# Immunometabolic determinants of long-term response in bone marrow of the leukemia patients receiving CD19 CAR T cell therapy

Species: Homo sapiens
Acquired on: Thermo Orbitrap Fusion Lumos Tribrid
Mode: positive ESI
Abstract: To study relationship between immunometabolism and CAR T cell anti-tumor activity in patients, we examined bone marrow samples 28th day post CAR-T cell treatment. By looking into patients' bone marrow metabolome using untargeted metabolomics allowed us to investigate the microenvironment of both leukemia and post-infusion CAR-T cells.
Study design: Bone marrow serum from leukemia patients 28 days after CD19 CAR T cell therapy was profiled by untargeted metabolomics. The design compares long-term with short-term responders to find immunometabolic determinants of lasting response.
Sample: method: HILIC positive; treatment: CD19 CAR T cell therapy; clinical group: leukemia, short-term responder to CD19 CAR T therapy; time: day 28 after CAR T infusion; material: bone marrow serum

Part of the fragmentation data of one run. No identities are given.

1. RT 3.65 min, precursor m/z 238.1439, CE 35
{"mass_to_charge": [44.0493,62.0598,70.0649,72.0441,84.0805,86.0963,87.0437,93.0695,102.0459,102.0910,109.0644,115.0538,121.0644,137.0148,142.0650,143.0723,149.0957,160.0756,170.0595,175.0986,220.1330,238.1430], "RelativeIntensity": [115,112,51,151,70,44,74,40,55,513,135,49,407,52,55,50,999,37,44,72,178,70]}

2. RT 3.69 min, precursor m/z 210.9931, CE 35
{"mass_to_charge": [41.0385,43.0177,55.0540,55.0554,67.0540,81.0697,95.0604,95.0852,110.8684,134.0946,138.8385,143.0598,148.9506], "RelativeIntensity": [452,859,999,332,754,701,285,789,267,354,300,266,261]}

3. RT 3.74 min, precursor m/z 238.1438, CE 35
{"mass_to_charge": [44.0493,62.0598,72.0441,73.0281,84.0803,87.0437,89.0878,91.0539,93.0696,102.0910,109.0644,112.0752,115.0009,121.0643,149.0957,175.0987,220.1326,238.1433], "RelativeIntensity": [158,124,153,35,51,65,40,102,54,579,164,46,40,400,999,89,198,96]}

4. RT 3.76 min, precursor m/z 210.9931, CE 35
{"mass_to_charge": [43.0177,55.0179,55.0541,67.0539,81.0696,93.0695,95.0853,107.0852,109.1008], "RelativeIntensity": [652,282,619,663,999,370,764,262,479]}

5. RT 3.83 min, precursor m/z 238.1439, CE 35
{"mass_to_charge": [43.0177,44.0492,62.0598,70.0808,72.0440,84.0806,85.0496,87.0438,91.0539,102.0909,109.0643,121.0644,149.0956,174.0910,175.0984,220.1324,238.1433], "RelativeIntensity": [45,174,165,49,150,65,49,78,104,731,155,617,999,50,150,224,102]}

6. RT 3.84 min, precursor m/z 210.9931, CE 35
{"mass_to_charge": [41.0384,43.0177,55.0540,57.0696,67.0539,81.0445,81.0694,83.0852,86.9451,91.0540,95.0852,109.1008,154.1267,173.0289,176.1792,193.1324], "RelativeIntensity": [386,896,999,362,671,426,637,349,439,426,708,455,337,352,322,346]}

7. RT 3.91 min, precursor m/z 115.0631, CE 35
{"mass_to_charge": [43.0289,44.0260,44.0493,45.0526,115.0628], "RelativeIntensity": [85,27,999,702,79]}

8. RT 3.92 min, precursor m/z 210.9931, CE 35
{"mass_to_charge": [41.9311,43.0177,55.0540,67.0539,81.0441,81.0698,83.0851,95.0854,109.9962,115.8807,138.8528,151.1227], "RelativeIntensity": [352,761,999,848,384,617,596,826,319,376,384,390]}

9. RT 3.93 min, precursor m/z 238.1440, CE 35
{"mass_to_charge": [44.0493,62.0598,72.0441,84.0805,90.9923,91.0543,102.0910,104.0003,109.0645,112.0755,121.0644,129.8928,149.0957,174.0907,175.0987,199.0437,220.1326,228.9409,238.1430], "RelativeIntensity": [160,181,137,83,42,46,712,49,122,45,503,43,999,64,125,50,164,49,96]}

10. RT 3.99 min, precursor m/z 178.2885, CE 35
{"mass_to_charge": [69.0333,73.0279,73.0592,91.0540,96.8721,135.0992], "RelativeIntensity": [775,433,389,999,435,450]}

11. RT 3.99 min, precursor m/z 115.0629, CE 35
{"mass_to_charge": [43.0289,44.0493,45.0463,45.0526,115.0628], "RelativeIntensity": [86,999,90,708,84]}

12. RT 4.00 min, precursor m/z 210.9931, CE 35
{"mass_to_charge": [43.0177,53.0061,55.0541,57.9823,67.0538,74.0713,80.9898,81.0696,81.8859,95.0852,98.9216,130.8634,182.9451,200.8020], "RelativeIntensity": [676,500,683,527,546,549,572,999,514,958,497,536,565,534]}

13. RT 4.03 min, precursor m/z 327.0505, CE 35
{"mass_to_charge": [98.9838,114.0658], "RelativeIntensity": [29,999]}

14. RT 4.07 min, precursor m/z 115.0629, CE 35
{"mass_to_charge": [43.0289,44.0493,45.0463,45.0526,115.0627], "RelativeIntensity": [125,999,130,877,88]}

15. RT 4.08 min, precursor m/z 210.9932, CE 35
{"mass_to_charge": [43.0177,62.0562,67.0539,80.0777,81.0696,95.0600,154.1195], "RelativeIntensity": [567,460,648,439,999,413,520]}

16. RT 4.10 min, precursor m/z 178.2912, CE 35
{"mass_to_charge": [45.0333,60.9062,88.0213,88.9695,109.9200,135.0994,137.0452], "RelativeIntensity": [540,381,490,383,422,518,999]}

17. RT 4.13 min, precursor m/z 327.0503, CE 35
{"mass_to_charge": [114.0658], "RelativeIntensity": [999]}

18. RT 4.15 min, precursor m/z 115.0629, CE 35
{"mass_to_charge": [43.0289,44.0493,45.0463,45.0526,71.9739,115.0629], "RelativeIntensity": [81,999,137,742,20,71]}

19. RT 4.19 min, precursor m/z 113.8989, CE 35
{"mass_to_charge": [43.0289,44.0493], "RelativeIntensity": [61,999]}

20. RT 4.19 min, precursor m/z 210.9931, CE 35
{"mass_to_charge": [43.0177,46.9910,55.0540,67.0540,81.0695], "RelativeIntensity": [678,452,999,662,910]}

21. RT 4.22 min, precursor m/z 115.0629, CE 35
{"mass_to_charge": [43.0289,44.0493,45.0463,45.0526,115.0629], "RelativeIntensity": [91,999,103,769,63]}

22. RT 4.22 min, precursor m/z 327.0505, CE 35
{"mass_to_charge": [114.0658], "RelativeIntensity": [999]}

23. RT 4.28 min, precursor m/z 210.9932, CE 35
{"mass_to_charge": [43.0177,43.0374,44.9322,50.0714,55.0541,81.0696,95.0850,163.9527,168.8454,193.1331], "RelativeIntensity": [833,597,619,635,872,750,999,618,648,756]}

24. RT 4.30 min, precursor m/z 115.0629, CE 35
{"mass_to_charge": [43.0289,44.0260,44.0493,45.0463,45.0526,115.0629], "RelativeIntensity": [74,24,999,122,790,77]}

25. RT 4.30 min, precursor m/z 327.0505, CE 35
{"mass_to_charge": [114.0658], "RelativeIntensity": [999]}

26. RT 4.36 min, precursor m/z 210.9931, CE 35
{"mass_to_charge": [41.0384,43.0177,44.9136,44.9283,55.0541,69.0696,74.8749,81.0698,95.0852,118.1607,124.1424,143.0127,159.0011,181.9872,187.0669], "RelativeIntensity": [570,931,447,488,573,747,490,562,999,535,611,493,494,573,499]}

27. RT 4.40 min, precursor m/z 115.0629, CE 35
{"mass_to_charge": [43.0289,44.0493,45.0463,45.0526,74.9155,82.9050], "RelativeIntensity": [85,999,120,739,32,25]}

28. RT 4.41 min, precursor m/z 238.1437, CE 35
{"mass_to_charge": [44.0493,45.0333,50.9566,62.0597,70.0648,70.9575,72.0441,73.0280,84.0806,87.0440,91.0540,102.0910,109.0643,120.9484,121.0644,129.0703,149.0957,160.0757,175.0989,192.7860,220.1328,238.1436], "RelativeIntensity": [163,46,44,139,55,49,124,55,59,79,112,601,118,44,473,44,999,53,115,44,170,87]}

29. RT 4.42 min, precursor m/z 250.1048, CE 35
{"mass_to_charge": [44.0493,114.0658], "RelativeIntensity": [140,999]}

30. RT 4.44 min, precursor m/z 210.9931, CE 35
{"mass_to_charge": [41.0384,43.0177,43.0229,55.0540,57.0572,67.0540,80.9978,81.0695,82.0028,82.0524,82.9182,95.0851,107.9872,151.1227,156.0563,180.0011,184.9918], "RelativeIntensity": [444,391,333,623,332,881,337,678,318,321,336,999,347,342,345,328,396]}

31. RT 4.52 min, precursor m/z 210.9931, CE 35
{"mass_to_charge": [41.0264,43.0177,55.0541,57.0696,67.0540,81.0696,83.0852,91.0538,95.0853,135.9614,143.0643,204.2228], "RelativeIntensity": [275,407,540,428,921,999,426,319,726,352,314,309]}

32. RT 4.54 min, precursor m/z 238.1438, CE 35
{"mass_to_charge": [44.0493,45.0333,58.9739,62.0598,70.0648,72.0441,84.0805,86.0346,87.0438,91.0541,102.0910,109.0644,112.0756,121.0644,132.8685,132.9577,149.0957,160.0752,175.0989,195.0638,220.1327,238.1433], "RelativeIntensity": [149,43,43,176,160,124,113,70,86,78,753,181,85,549,52,53,999,70,173,48,266,104]}

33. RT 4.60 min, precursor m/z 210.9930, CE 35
{"mass_to_charge": [43.0177,55.0540,57.0697,67.0540,69.0696,79.0539,81.0444,81.0695,81.9590,86.9454,93.0695,95.0851], "RelativeIntensity": [699,865,632,999,541,355,458,942,294,360,456,749]}

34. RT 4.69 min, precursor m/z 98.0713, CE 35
{"mass_to_charge": [42.0337,43.0177,53.0020,56.0493,57.0445,70.0649,90.8686,98.0711], "RelativeIntensity": [791,383,369,586,443,337,354,999]}

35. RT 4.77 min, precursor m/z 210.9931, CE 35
{"mass_to_charge": [43.0177,55.0540,57.0698,59.0770,67.0540,69.0695,79.0537,79.0869,81.0696,93.0692,95.0599,95.0852,102.0552,109.1006], "RelativeIntensity": [658,619,448,308,666,319,309,304,672,429,353,999,297,370]}

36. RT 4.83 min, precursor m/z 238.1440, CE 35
{"mass_to_charge": [44.0493,44.0511,45.0334,50.9878,58.0649,62.0597,70.0648,72.0441,84.0806,87.0438,91.0540,102.0910,109.0643,112.0753,121.0644,149.0957,175.0990,198.0153,201.1081,220.1328,238.1433], "RelativeIntensity": [194,36,47,34,49,140,176,196,76,51,52,576,136,59,495,999,131,37,38,256,111]}

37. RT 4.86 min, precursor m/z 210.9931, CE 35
{"mass_to_charge": [43.0177,54.9654,59.0602,67.0539,81.0446,81.0696,93.0698,95.0852,109.1008,137.8164], "RelativeIntensity": [487,358,406,999,437,694,542,628,475,440]}

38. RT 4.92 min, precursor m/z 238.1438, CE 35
{"mass_to_charge": [44.0493,50.9454,62.0598,70.0648,72.0441,72.8966,73.9084,84.0806,87.0437,91.0541,95.0854,102.0910,109.0643,110.0962,121.0643,149.0957,170.8188,175.0987,220.1326,238.1438], "RelativeIntensity": [184,43,160,216,176,46,42,67,71,46,44,695,162,68,611,999,58,117,243,58]}

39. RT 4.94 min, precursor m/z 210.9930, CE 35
{"mass_to_charge": [41.0384,43.0177,55.0540,57.0603,57.0696,67.0538,81.0141,81.0445,81.0695,95.0852,96.8640,109.1009], "RelativeIntensity": [378,650,926,285,328,999,351,368,486,868,327,409]}

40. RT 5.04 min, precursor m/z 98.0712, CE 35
{"mass_to_charge": [41.0385,41.9231,42.0336,42.9434,42.9985,70.0478,70.0648,71.9602,72.9402,73.8883,75.9768,98.0711], "RelativeIntensity": [429,485,909,450,352,616,999,491,428,445,418,614]}

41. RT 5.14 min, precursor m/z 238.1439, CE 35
{"mass_to_charge": [44.0493,62.0599,70.0648,70.0667,72.0441,73.9088,84.0806,91.0540,102.0910,109.0645,110.0958,112.0751,121.0644,125.9188,149.0957,174.0911,175.0984,220.1329,238.1433], "RelativeIntensity": [198,110,246,55,202,46,131,61,548,157,47,51,492,51,999,59,98,219,89]}

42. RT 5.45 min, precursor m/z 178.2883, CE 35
{"mass_to_charge": [58.0648,91.0538,111.9135,119.0488], "RelativeIntensity": [424,999,102,208]}

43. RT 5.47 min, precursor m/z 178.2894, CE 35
{"mass_to_charge": [58.0648,58.0663,91.0539,119.0488], "RelativeIntensity": [434,95,999,111]}

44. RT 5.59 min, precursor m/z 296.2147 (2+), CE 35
{"mass_to_charge": [67.0540,70.0648,72.0804,81.0697,87.0437,88.0753,98.0960,113.0592,116.0702,116.1066,123.1165,149.0957,158.1171,178.2878,238.1718,278.1384,296.2142,300.2169,318.2272,416.3003,434.3107,435.3142], "RelativeIntensity": [21,21,100,17,49,68,132,38,140,36,18,77,175,52,31,33,999,25,47,19,99,18]}

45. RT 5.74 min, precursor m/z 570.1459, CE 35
{"mass_to_charge": [127.0347,156.0345,169.0424,170.0502,171.0580,224.0625,307.0706,325.0808,376.1026,394.1133,570.1446], "RelativeIntensity": [20,20,24,33,643,80,71,999,43,200,22]}

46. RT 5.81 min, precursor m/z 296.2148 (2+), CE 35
{"mass_to_charge": [67.0539,70.0648,72.0804,83.0488,87.0437,88.0753,98.0960,100.0752,113.0592,116.0701,116.1065,123.1163,141.1269,158.1170,186.1483,238.1720,296.2139,300.2163,318.2270,416.2999,434.3102,435.3138], "RelativeIntensity": [23,15,96,15,23,68,146,17,46,162,44,20,17,192,15,34,999,26,48,21,132,16]}

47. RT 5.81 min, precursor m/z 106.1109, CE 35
{"mass_to_charge": [47.0376,60.0805,60.9662,78.0936,106.1109,106.1141], "RelativeIntensity": [377,721,231,262,999,413]}

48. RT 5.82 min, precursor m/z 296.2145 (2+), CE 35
{"mass_to_charge": [67.0539,72.0804,83.0488,84.0805,85.0644,87.0437,88.0753,95.0851,98.0960,113.0592,116.0702,116.1064,149.0955,158.1171,178.2915,238.1725,296.2142,300.2159,318.2273,416.3004,434.3108,435.3147], "RelativeIntensity": [34,139,27,20,28,36,78,26,171,41,197,46,20,221,20,45,999,25,49,26,116,31]}

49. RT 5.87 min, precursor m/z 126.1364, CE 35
{"mass_to_charge": [52.9907,62.0884,69.0330,73.1012,81.0444,104.9200], "RelativeIntensity": [363,820,413,357,999,396]}

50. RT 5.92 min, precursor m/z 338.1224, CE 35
{"mass_to_charge": [53.0654,70.0398,71.0369,113.0506,119.0061,127.0350,155.9224,162.8841,250.2181,251.0782,253.1037,326.1241], "RelativeIntensity": [243,502,272,986,219,999,191,178,223,790,471,227]}

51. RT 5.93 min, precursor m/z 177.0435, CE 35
{"mass_to_charge": [44.0494,45.0334,50.9071,134.0959], "RelativeIntensity": [483,576,391,999]}

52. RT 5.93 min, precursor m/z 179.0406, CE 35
{"mass_to_charge": [45.0333,49.9830,52.9165,52.9183,55.0223,59.9306,73.0282,120.0805,140.9872], "RelativeIntensity": [875,469,579,481,441,447,999,684,489]}

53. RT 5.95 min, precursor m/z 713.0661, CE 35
{"mass_to_charge": [71.0367,73.0337,88.0632,90.0603,177.0431,179.0401,181.0371,230.0465,232.0433,234.0407,283.0494,285.0465,287.0436,289.0409,336.0528,338.0497,339.0479,340.0465,342.0435,391.0529,393.0498], "RelativeIntensity": [155,59,81,23,906,999,250,60,59,24,378,928,520,54,90,305,47,255,52,35,29]}

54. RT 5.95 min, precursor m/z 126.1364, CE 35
{"mass_to_charge": [61.0916,61.9079,62.0885,73.0346,81.0444], "RelativeIntensity": [587,430,947,442,999]}

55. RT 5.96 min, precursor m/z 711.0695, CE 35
{"mass_to_charge": [71.0369,73.0340,88.0635,177.0434,179.0405,181.0375,230.0466,232.0437,283.0497,285.0468,287.0440,336.0530,337.0518,338.0499,339.0482,340.0467,391.0529], "RelativeIntensity": [130,24,67,999,657,63,37,44,461,660,162,129,29,260,28,77,34]}

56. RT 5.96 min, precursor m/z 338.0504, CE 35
{"mass_to_charge": [56.9084,75.0062,199.1829,223.1877,243.1413,253.1042], "RelativeIntensity": [802,740,924,807,748,999]}

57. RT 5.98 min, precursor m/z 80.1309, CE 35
{"mass_to_charge": [44.0462,50.9553,62.0884], "RelativeIntensity": [310,188,999]}

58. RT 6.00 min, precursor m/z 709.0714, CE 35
{"mass_to_charge": [71.0369,88.0634,177.0434,179.0404,194.0699,230.0465,283.0496,285.0467,336.0527,338.0497,389.0547,391.0541], "RelativeIntensity": [116,57,999,310,24,53,694,428,187,134,21,23]}

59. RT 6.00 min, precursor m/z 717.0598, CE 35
{"mass_to_charge": [71.0367,73.0338,88.0633,90.0603,177.0431,179.0402,181.0372,183.0343,232.0435,234.0404,283.0493,285.0465,287.0436,289.0406,291.0377,338.0495,340.0466,342.0437,344.0409,393.0508,395.0469], "RelativeIntensity": [129,77,65,34,411,999,537,71,47,35,88,428,662,347,27,69,225,155,47,25,39]}

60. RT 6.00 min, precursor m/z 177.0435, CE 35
{"mass_to_charge": [42.5594,45.0333,50.7259,52.7357,59.2449,63.2463,63.6858,69.9236,83.3021,124.1979], "RelativeIntensity": [740,845,999,744,683,662,773,715,644,589]}
